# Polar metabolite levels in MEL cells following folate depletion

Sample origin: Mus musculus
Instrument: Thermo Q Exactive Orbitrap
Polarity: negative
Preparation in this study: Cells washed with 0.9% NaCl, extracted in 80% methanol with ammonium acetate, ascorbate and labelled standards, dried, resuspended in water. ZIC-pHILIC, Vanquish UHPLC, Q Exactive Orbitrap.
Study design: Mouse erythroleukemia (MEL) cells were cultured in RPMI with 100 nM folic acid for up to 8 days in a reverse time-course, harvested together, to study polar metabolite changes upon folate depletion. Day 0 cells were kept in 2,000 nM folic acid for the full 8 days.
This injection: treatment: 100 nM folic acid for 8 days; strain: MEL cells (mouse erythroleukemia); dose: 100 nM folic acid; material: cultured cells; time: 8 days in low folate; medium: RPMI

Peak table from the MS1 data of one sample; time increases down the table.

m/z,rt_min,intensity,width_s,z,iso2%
229.003,9.08,1.7e5,14,-,-
398.059,9.08,1.5e5,14,-,-
346.562,9.08,1.5e5,11,-,-
180.060,9.08,1.4e5,20,-,-
134.047,9.08,9.1e4,14,-,-
227.111,9.08,8.4e4,11,-,-
265.148,9.08,7.5e4,16,-,-
111.020,9.08,7.2e4,18,-,-
377.090,9.08,6.2e4,9,-,-
129.092,9.08,5.9e4,9,-,-
365.054,9.12,2.7e5,16,-,-
394.081,9.12,2.6e5,25,-,-
337.042,9.12,2.5e5,25,-,-
153.017,9.12,1.6e5,14,-,-
116.072,9.12,1.5e5,23,-,-
116.973,9.12,1.1e5,9,-,-
205.053,9.12,1.1e5,11,-,-
371.085,9.12,1.0e5,16,-,-
248.024,9.12,1.0e5,9,-,-
114.020,9.12,9.2e4,20,-,-
393.085,9.12,9.2e4,16,-,-
137.025,9.12,8.6e4,14,-,-
160.950,9.12,7.7e4,16,-,-
136.041,9.12,7.5e4,18,-,-
125.018,9.12,7.2e4,11,-,-
364.057,9.12,7.2e4,9,-,-
144.067,9.12,6.2e4,11,-,-
249.026,9.12,4.5e4,9,-,-
143.035,9.16,5.4e5,23,-,-
321.047,9.16,3.8e5,16,-,-
409.044,9.16,3.8e5,14,-,-
408.061,9.16,3.5e5,14,-,-
694.134,9.16,3.4e5,18,1,-
396.085,9.16,2.9e5,11,-,-
380.048,9.16,2.1e5,14,-,-
374.115,9.16,2.1e5,11,-,-
406.045,9.16,2.1e5,11,-,-
149.046,9.16,2.0e5,20,-,-
390.037,9.16,2.0e5,14,-,-
116.960,9.16,1.9e5,20,-,-
135.971,9.16,1.9e5,23,-,-
152.981,9.16,1.5e5,16,-,-
359.121,9.16,1.5e5,16,-,-
144.976,9.16,1.5e5,20,-,-
90.028,9.16,1.4e5,18,-,-
227.202,9.16,1.3e5,23,-,-
231.099,9.16,1.2e5,14,-,-
475.059,9.16,1.2e5,9,-,-
538.084,9.16,1.2e5,9,-,-
313.005,9.16,1.1e5,18,-,-
353.074,9.16,1.1e5,11,-,-
407.064,9.16,1.0e5,9,-,-
339.201,9.16,1.0e5,16,-,-
408.048,9.16,8.9e4,14,-,-
125.025,9.16,7.6e4,16,-,-
122.968,9.16,7.5e4,14,-,-
131.035,9.19,3.8e5,25,-,-
318.078,9.19,3.8e5,20,-,-
90.972,9.19,2.6e5,23,-,-
141.017,9.19,2.4e5,16,-,-
114.056,9.19,1.9e5,23,-,-
212.076,9.19,1.4e5,16,-,-
94.993,9.19,9.1e4,14,-,-
138.020,9.19,8.7e4,16,-,-
692.118,9.19,7.8e4,9,-,-
390.050,9.23,3.4e5,16,-,-
842.173,9.23,2.4e5,7,-,-
233.031,9.23,2.4e5,18,-,-
157.124,9.23,2.1e5,23,-,-
298.037,9.23,2.1e5,11,-,-
172.958,9.23,2.0e5,20,-,-
576.033,9.23,1.5e5,9,-,-
143.108,9.23,1.3e5,20,-,-
700.082,9.23,1.1e5,9,-,-
88.012,9.23,7.8e4,14,-,-
115.077,9.23,7.3e4,16,-,-
514.108,9.23,3.4e4,7,-,-
347.027,9.27,4.7e5,20,-,-
76.970,9.27,3.8e5,27,-,-
382.064,9.27,3.1e5,7,-,-
73.570,9.27,3.1e5,9,-,-
73.568,9.27,2.2e5,11,-,-
121.041,9.27,2.1e5,9,-,-
386.067,9.31,2.6e5,9,-,-
519.097,9.36,6.4e4,14,-,-
517.142,9.48,6.5e4,14,1,-
515.233,9.51,3.6e4,29,-,-
501.218,9.55,4.5e4,29,-,-
506.054,9.67,4.3e4,11,1,-
507.096,9.70,3.0e4,16,-,-
110.025,9.83,4.4e5,313,-,-
152.012,9.87,5.4e5,16,-,-
717.194,9.87,5.0e5,11,-,-
331.047,9.91,4.6e5,7,-,-
95.962,9.91,2.9e5,14,-,-
352.998,9.95,3.1e5,9,-,-
507.079,9.95,1.2e5,9,1,-
507.151,9.95,1.1e5,11,-,-
301.066,10.02,5.4e5,9,-,-
253.003,10.02,4.5e5,18,-,-
334.127,10.02,3.7e5,11,-,-
558.067,10.02,3.5e5,9,-,-
349.043,10.02,3.1e5,23,-,-
264.073,10.02,2.5e5,14,-,-
443.106,10.02,2.5e5,14,-,-
114.056,10.02,1.8e5,90,-,-
372.040,10.02,1.7e5,11,-,-
510.159,10.04,1.1e5,9,1,-
133.028,10.06,4.0e5,11,-,-
75.009,10.06,3.2e5,50,-,-
175.053,10.06,3.1e5,9,-,-
121.030,10.06,2.3e5,302,-,-
169.987,10.06,1.7e5,11,-,-
278.003,10.10,3.2e5,18,-,-
405.045,10.10,1.8e5,9,-,-
347.040,10.10,1.8e5,9,-,-
125.900,10.10,1.8e5,18,-,-
205.961,10.10,1.6e5,14,-,-
392.053,10.14,4.3e5,30,-,-
300.050,10.14,3.2e5,23,-,-
305.052,10.14,1.9e5,41,-,-
116.036,10.14,1.8e5,115,-,-
175.048,10.14,1.6e5,9,-,-
466.004,10.14,1.5e5,16,-,-
290.968,10.14,1.4e5,11,-,-
112.988,10.18,5.0e5,53,-,-
130.088,10.18,3.4e5,247,-,-
127.999,10.18,2.3e5,46,-,-
265.021,10.18,1.9e5,20,-,-
228.997,10.18,1.7e5,16,-,-
102.020,10.18,1.0e5,21,-,-
501.218,10.18,9.9e4,15,-,-
115.077,10.18,8.0e4,32,-,-
517.142,10.18,5.1e4,7,-,-
218.031,10.21,4.7e5,48,-,-
211.002,10.21,3.1e5,18,-,-
71.014,10.21,2.6e5,18,-,-
116.983,10.21,1.6e5,53,-,-
125.047,10.21,1.6e5,11,-,-
448.006,10.21,1.0e5,11,-,-
453.016,10.21,9.8e4,23,-,-
280.104,10.21,7.7e4,11,-,-
162.041,10.21,7.6e4,11,-,-
323.030,10.25,3.3e5,14,-,-
96.978,10.25,3.3e5,53,-,-
119.035,10.25,3.1e5,53,-,-
429.060,10.25,1.7e5,11,-,-
103.999,10.25,1.6e5,125,-,-
471.027,10.25,1.5e5,32,-,-
502.221,10.25,3.4e4,7,-,-
164.057,10.29,2.4e5,18,-,-
243.099,10.29,2.2e5,16,-,-
234.026,10.29,2.0e5,11,-,-
289.021,10.29,1.9e5,23,-,-
322.046,10.29,1.7e5,11,-,-
804.094,10.29,1.6e5,16,-,-
253.218,10.29,1.3e5,76,-,-
394.064,10.29,1.2e5,25,-,-
96.985,10.29,1.1e5,53,-,-
100.041,10.29,1.1e5,53,-,-
290.089,10.29,9.6e4,11,-,-
644.030,10.29,7.9e4,11,-,-
230.983,10.29,5.9e4,9,-,-
100.004,10.29,4.0e4,9,-,-
120.030,10.33,1.5e5,14,-,-
241.218,10.33,1.0e5,53,-,-
158.083,10.33,9.4e4,39,-,-
423.001,10.33,8.3e4,9,-,-
175.048,10.33,7.7e4,11,-,-
154.063,10.33,5.7e4,25,-,-
515.234,10.33,2.7e4,18,-,-
76.970,10.37,3.9e5,253,-,-
379.030,10.37,2.6e5,11,-,-
382.552,10.37,2.4e5,18,-,-
116.960,10.37,2.2e5,354,-,-
203.068,10.37,1.6e5,14,-,-
425.039,10.37,1.5e5,18,-,-
73.030,10.37,1.5e5,37,-,-
281.249,10.37,1.3e5,289,-,-
246.968,10.37,9.9e4,9,-,-
157.087,10.37,9.4e4,34,-,-
370.061,10.37,9.3e4,30,-,-
122.025,10.37,7.7e4,32,-,-
866.131,10.37,6.9e4,9,-,-
202.073,10.37,6.5e4,14,-,-
204.999,10.37,5.6e4,9,-,-
161.046,10.40,3.7e5,39,-,-
260.089,10.40,3.0e5,11,-,-
171.042,10.40,2.3e5,14,-,-
432.560,10.40,1.7e5,11,-,-
191.029,10.40,1.1e5,11,-,-
242.079,10.40,1.1e5,11,-,-
377.043,10.40,9.7e4,11,-,-
356.977,10.40,6.9e4,9,-,-
187.098,10.40,6.4e4,18,-,-
112.999,10.40,6.3e4,35,-,-
163.062,10.40,6.1e4,9,-,-
120.973,10.40,5.6e4,16,-,-
166.015,10.40,5.4e4,11,-,-
117.056,10.40,4.8e4,9,-,-
